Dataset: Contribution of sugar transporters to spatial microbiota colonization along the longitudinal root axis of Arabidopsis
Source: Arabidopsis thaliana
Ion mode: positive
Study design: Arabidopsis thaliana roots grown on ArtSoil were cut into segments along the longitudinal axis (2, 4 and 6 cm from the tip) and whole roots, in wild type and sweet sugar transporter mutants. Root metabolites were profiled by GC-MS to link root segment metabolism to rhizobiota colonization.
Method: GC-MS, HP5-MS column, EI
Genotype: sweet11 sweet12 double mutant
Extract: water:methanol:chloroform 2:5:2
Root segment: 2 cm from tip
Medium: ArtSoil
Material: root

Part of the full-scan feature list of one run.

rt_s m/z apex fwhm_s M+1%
307 163.0 5.1e4 1 16
307 176.1 8.3e4 1 16
307 146.1 5.7e4 1 -
307 191.1 1.3e4 1 -
308 94.5 2.5e4 2 -
308 151.0 4.6e5 1 15
308 204.1 1.0e5 1 19
308 131.0 8.1e4 1 -
308 110.0 6.7e4 2 15
308 66.0 5.6e4 2 -
308 192.1 3.6e4 1 19
308 135.0 3.4e4 1 -
308 166.0 2.7e4 1 13
308 137.0 2.6e4 1 -
308 138.0 2.6e4 1 -
308 133.0 2.2e4 2 -
308 208.0 1.9e4 1 19
308 88.0 1.7e4 2 -
308 81.0 1.3e4 1 13
308 258.0 1.1e5 1 18
308 162.0 2.8e4 1 -
308 132.0 1.6e4 2 -
308 171.1 1.4e6 1 18
308 78.0 9.5e4 1 -
308 186.1 9.3e4 1 17
308 155.0 4.1e4 1 17
308 64.0 3.8e4 1 -
308 100.0 2.4e4 1 -
308 157.0 1.8e4 1 18
308 99.0 1.7e4 1 -
308 141.0 1.7e4 1 17
308 71.0 1.4e4 1 -
315 191.0 2.5e4 1 17
315 117.0 1.7e4 2 -
315 133.0 1.6e4 2 -
319 159.0 1.7e4 1 18
319 184.0 2.9e5 1 11
319 77.0 2.4e5 2 -
319 134.0 2.3e5 1 10
319 214.0 1.6e5 1 12
319 229.1 6.0e4 1 14
319 103.0 5.0e4 1 -
319 143.0 3.9e4 1 10
319 140.0 2.9e4 1 9
319 120.0 2.1e4 1 13
319 118.0 1.6e4 2 -
321 73.1 3.3e5 2 10
321 200.1 3.0e5 1 13
321 89.0 3.9e4 1 -
321 108.0 3.9e4 1 10
321 199.0 2.8e4 1 -
321 88.0 2.7e4 1 -
321 80.0 2.2e4 1 -
321 81.0 1.5e4 1 -
321 157.0 1.4e4 1 7
321 119.1 1.2e4 1 -
323 191.1 4.2e4 1 19
323 103.0 2.7e4 1 -
323 66.0 2.2e4 2 -
323 133.0 1.3e4 3 -
324 221.1 9.6e4 1 23
324 281.0 5.8e4 1 27
324 263.1 2.5e4 1 28
324 160.0 1.5e4 1 16
328 132.1 3.0e4 1 -
331 155.0 1.3e4 1 16
333 113.0 3.5e4 1 10
338 281.0 2.9e4 1 28
339 104.0 1.6e4 1 -
340 89.0 1.4e4 1 -
349 102.1 3.4e4 4 -
352 131.0 5.0e4 2 15
356 152.0 2.1e5 1 13
356 166.1 3.1e4 1 -
356 167.1 2.7e4 1 20
358 207.0 2.7e5 1 21
358 295.1 8.3e4 1 31
358 191.0 1.4e4 1 22
370 207.0 3.0e5 1 21
370 73.1 1.6e5 2 10
370 295.1 8.9e4 1 29
370 191.0 1.7e4 1 20
370 279.1 1.1e4 1 30
370 199.0 5.5e4 1 13
370 184.0 4.7e4 2 11
370 130.1 4.7e4 2 -
370 110.0 1.7e4 2 5
372 117.1 1.7e5 1 13
372 73.1 1.6e5 2 9
372 191.1 5.0e4 1 -
372 190.0 4.6e4 1 -
372 149.0 2.7e4 2 11
372 66.0 1.8e4 2 -
372 219.0 1.8e4 1 21
372 133.0 1.6e4 2 -
373 192.1 1.2e4 1 -
378 173.1 2.4e4 1 16
381 177.0 1.5e4 1 18
381 205.0 1.3e4 1 21
390 72.1 1.8e4 2 -
394 154.0 2.3e4 1 15
397 201.1 5.1e4 1 16
397 83.1 1.6e4 1 12
400 244.0 4.1e4 1 18
400 151.0 2.0e4 1 -
400 187.1 1.6e4 1 19
401 103.0 1.6e4 2 13
401 116.1 2.1e5 1 12
401 73.1 8.6e4 2 -
401 190.1 1.2e4 1 -
412 102.1 4.8e4 1 -
412 169.1 4.3e4 1 11
412 154.1 3.7e4 1 -
412 83.1 3.5e4 1 10
412 97.1 3.4e4 2 13
412 87.1 1.9e4 2 -
412 82.1 1.4e4 2 -
412 126.1 1.4e4 2 -
412 96.1 1.2e4 1 -
412 139.1 1.6e4 1 18
415 281.0 2.0e4 2 31
416 169.1 3.8e4 1 12
416 154.1 3.7e4 1 12
416 83.1 3.6e4 1 -
416 97.1 3.3e4 2 13
416 87.1 1.7e4 2 -
416 139.1 1.5e4 1 -
416 126.0 1.4e4 2 -
416 82.1 1.4e4 1 -
416 96.1 1.2e4 2 -
419 84.1 6.6e4 2 7
419 265.1 5.3e4 2 17
419 226.1 3.8e4 2 17
419 183.1 3.5e4 2 -
419 211.1 1.8e4 2 -
419 142.1 1.7e4 2 -
424 152.0 6.5e4 1 14
424 167.1 2.3e4 1 16
427 61.0 2.2e4 2 7
427 147.1 3.6e6 2 17
427 73.1 2.0e6 2 10
427 133.0 1.2e6 2 16
427 220.1 1.0e6 2 18
427 235.1 9.8e5 2 20
427 146.1 5.3e5 2 -
427 160.0 3.3e5 2 16
427 86.0 2.7e5 2 14
427 72.0 2.3e5 2 -
427 100.0 2.2e5 2 12
427 131.0 2.2e5 2 -
427 89.0 2.0e5 2 9
427 103.0 1.8e5 2 13
427 205.1 1.6e5 2 18
427 190.1 1.5e5 2 19
427 174.0 1.1e5 2 -
427 117.0 7.9e4 2 -
427 132.0 7.5e4 2 -
427 119.0 6.7e4 2 15
427 163.0 6.4e4 2 21
427 70.0 5.1e4 2 -
427 130.0 4.1e4 2 -
427 115.0 3.5e4 2 -
427 66.0 3.1e4 2 -
427 118.0 2.9e4 2 -
427 175.0 2.7e4 2 -
427 116.0 2.3e4 2 -
427 144.0 2.1e4 2 -
427 71.1 1.8e4 2 -
427 188.0 1.6e4 2 -
427 158.0 1.5e4 2 -
427 176.0 1.4e4 1 -
429 155.0 4.1e4 1 13
429 355.1 2.6e4 1 37
429 267.0 2.1e4 1 29
430 142.0 1.1e4 3 -
432 71.0 1.6e4 1 -
436 86.1 4.5e4 2 9
443 187.1 1.6e4 1 15
448 180.0 2.4e4 1 17
451 70.1 1.2e4 2 -
451 86.1 2.6e4 2 13
451 281.0 1.7e5 2 28
451 73.1 6.6e4 2 13
451 369.1 6.1e4 1 38
451 207.0 1.7e4 2 25
451 265.0 1.7e4 2 29
453 241.0 8.8e4 1 17
453 163.0 1.3e4 1 17
460 132.1 5.6e5 2 12
460 73.1 3.3e5 2 10
460 89.0 7.1e4 1 11
460 102.1 2.4e4 1 -
460 103.1 1.5e4 2 -
460 176.1 1.2e4 1 -
460 191.1 1.2e4 2 23
460 146.1 1.1e4 2 -
461 211.0 2.1e4 1 16
465 126.0 1.2e4 3 -
475 228.1 2.3e5 1 14
475 73.1 1.6e5 2 10
475 184.0 1.0e5 1 11
475 134.0 7.1e4 2 11
475 110.0 5.9e4 1 5
475 77.0 4.1e4 2 -
478 281.0 3.8e4 1 27
478 369.1 1.2e4 1 37
480 144.1 1.4e5 1 13
480 218.1 3.2e4 2 22
482 169.0 1.3e4 1 20
484 169.0 1.1e4 2 16
490 281.0 8.3e4 1 28
490 369.1 2.7e4 1 38
490 149.0 1.4e4 3 12
490 148.0 2.8e4 3 -
491 171.0 7.0e4 2 19
491 189.1 5.9e4 1 19
491 99.0 1.4e4 2 -
496 73.1 7.0e4 2 10
496 117.1 3.7e4 1 15
496 116.1 1.7e4 2 -
497 131.1 5.1e4 1 14
499 179.0 4.4e4 1 16
499 135.0 2.2e4 1 15
499 105.0 2.2e4 1 -
500 110.0 1.6e4 2 7
505 175.1 3.8e4 2 16
507 132.0 1.2e4 2 -
508 201.1 2.8e4 1 16
508 117.0 1.7e4 2 13
510 131.1 2.2e4 2 -
511 84.1 2.9e4 2 -
514 174.1 1.4e5 1 19
514 73.0 4.0e4 2 -
514 100.0 1.7e4 1 12
514 86.0 1.3e4 2 -
517 158.1 5.8e4 1 14
519 71.1 1.4e4 2 -
519 218.1 2.9e4 2 -
519 204.1 1.3e4 2 -
519 299.1 8.4e6 2 -
519 205.1 1.9e5 2 22
519 117.0 7.5e4 2 16
519 103.0 6.1e4 2 -
519 77.0 3.6e4 2 -
519 87.0 1.6e4 2 -
519 61.0 1.6e4 2 8
519 85.1 1.3e4 2 -
519 116.0 1.2e4 2 -
519 104.0 1.2e4 2 -
519 300.1 3.4e6 2 -
519 314.1 2.6e6 2 26
519 301.1 1.9e6 2 17
519 73.1 1.6e6 2 9
519 283.0 7.8e5 2 24
519 207.0 6.3e5 2 21
519 133.0 4.6e5 2 17
519 147.1 4.6e5 2 16
519 193.0 4.4e5 2 19
519 191.0 3.5e5 2 21
519 211.0 3.1e5 2 15
519 225.0 3.0e5 2 18
519 135.0 1.6e5 2 12
519 131.0 1.3e5 2 -
519 189.0 1.0e5 2 24
519 269.0 9.5e4 2 22
519 227.0 9.4e4 2 15
519 151.0 9.3e4 2 12
519 221.1 8.3e4 2 24
519 115.0 6.6e4 2 -
519 119.0 6.3e4 2 -
519 181.0 6.2e4 2 14
519 177.0 4.9e4 2 -
519 179.0 4.9e4 2 23
519 165.0 4.3e4 2 18
519 267.0 4.1e4 2 25
519 121.0 4.0e4 2 12
519 253.0 4.0e4 2 26
519 255.0 3.4e4 2 21
519 105.0 2.9e4 2 -
519 132.1 2.7e4 2 -
519 163.0 2.3e4 2 -
519 166.9 2.1e4 2 15
519 197.0 1.7e4 2 16
519 178.0 1.6e4 2 -
519 145.0 1.4e4 2 -
519 239.0 1.4e4 2 20
519 107.0 1.3e4 2 12
519 120.0 1.3e4 2 -
519 89.0 1.2e4 2 -
524 173.1 1.6e4 2 15
524 131.0 1.4e4 2 -
525 181.0 1.5e4 2 12
528 183.0 1.2e4 2 -
532 158.1 4.2e4 1 15
535 142.1 1.3e4 2 19
541 174.1 6.4e4 2 20
541 248.1 1.2e4 2 -
542 147.0 1.8e5 2 16
542 73.1 4.4e4 2 10
542 247.1 2.1e4 1 -
546 341.0 4.3e4 2 34
546 429.1 2.1e4 2 45
557 189.0 1.1e4 1 23
559 184.0 1.3e4 2 12
562 245.0 2.5e4 1 21
567 221.1 1.2e4 2 26
570 215.1 3.6e4 1 18
571 73.1 4.6e4 2 10
571 145.1 3.7e5 1 9
571 115.1 3.7e5 1 9
571 97.1 3.2e5 2 9
571 127.1 2.0e5 1 -
571 129.1 1.5e5 2 11
571 69.1 1.1e5 2 12
571 111.1 7.8e4 1 11
571 128.1 7.3e4 1 -
571 109.1 6.8e4 2 -
571 72.1 4.5e4 2 -
571 71.1 4.2e4 2 -
571 83.1 3.4e4 2 -
571 87.1 2.8e4 2 8
571 201.2 2.5e4 1 17
571 85.1 2.3e4 1 -
571 114.1 2.1e4 2 -
571 84.1 2.0e4 2 -
571 95.1 1.5e4 2 -
571 110.1 1.4e4 2 -
571 96.1 1.4e4 1 -
571 82.1 1.1e4 2 -
576 149.0 1.5e4 2 12
576 204.1 3.7e5 1 20
576 218.1 2.2e5 1 20
576 73.1 1.3e5 1 9
576 100.0 4.1e4 1 -
576 188.1 3.6e4 1 -
576 278.2 2.5e4 1 27
576 306.1 1.7e4 1 30
576 189.1 1.4e4 1 -
576 133.0 1.3e4 2 -
576 116.0 1.3e4 2 -
576 216.1 1.1e4 1 -
579 156.1 8.4e4 1 14
583 141.1 1.9e4 1 15
590 201.1 2.2e4 1 19
594 101.1 2.7e4 1 16
594 129.0 1.3e4 2 -
594 218.1 1.2e5 1 -
594 219.1 1.1e5 1 25
594 73.1 9.6e4 2 10
594 117.1 6.0e4 1 11
594 291.1 4.9e4 1 -
594 292.1 3.0e4 2 33
594 100.0 1.4e4 2 -
594 128.1 1.7e4 2 -
594 71.1 2.0e4 2 -
594 85.1 1.5e4 2 -
600 221.1 3.8e4 1 24
600 281.0 1.2e4 1 32
602 201.1 2.7e4 2 17
602 145.1 1.1e4 2 -
612 373.1 1.2e4 2 34
613 73.1 4.4e4 2 13
613 160.1 4.7e4 1 14
613 130.0 2.1e4 2 -
613 117.0 1.5e4 1 16
613 116.1 1.2e4 2 -
624 218.1 1.8e4 1 21
628 243.1 2.8e4 1 21
638 350.1 1.4e4 1 32
643 71.1 1.2e4 2 -
647 155.1 2.3e4 2 14
647 211.0 1.9e4 1 18
654 281.0 1.9e4 2 28
655 147.1 3.3e5 2 16
655 73.1 2.9e5 2 9
655 175.0 3.5e4 2 18
655 101.0 2.5e4 2 13
655 265.1 2.4e4 2 27
655 263.1 1.9e4 2 27
655 171.0 1.8e4 2 15
655 131.0 1.7e4 2 18
655 221.1 1.1e4 2 -
656 233.1 1.6e5 2 20
656 245.1 8.2e4 2 20
656 189.1 6.3e4 2 -
656 190.1 5.3e4 2 -
656 133.0 4.4e4 2 17
656 191.1 4.0e4 2 24
656 335.1 3.3e4 2 29
656 307.1 2.6e4 2 32
656 217.0 2.3e4 2 22
656 117.0 1.9e4 2 13
656 306.1 1.3e4 2 -
661 174.1 1.1e4 2 22
662 73.1 4.4e4 2 11
662 117.1 2.9e4 2 14
662 116.0 1.7e4 2 -
662 243.1 1.1e4 2 23
667 159.1 1.4e5 2 15
667 73.1 8.3e4 2 11
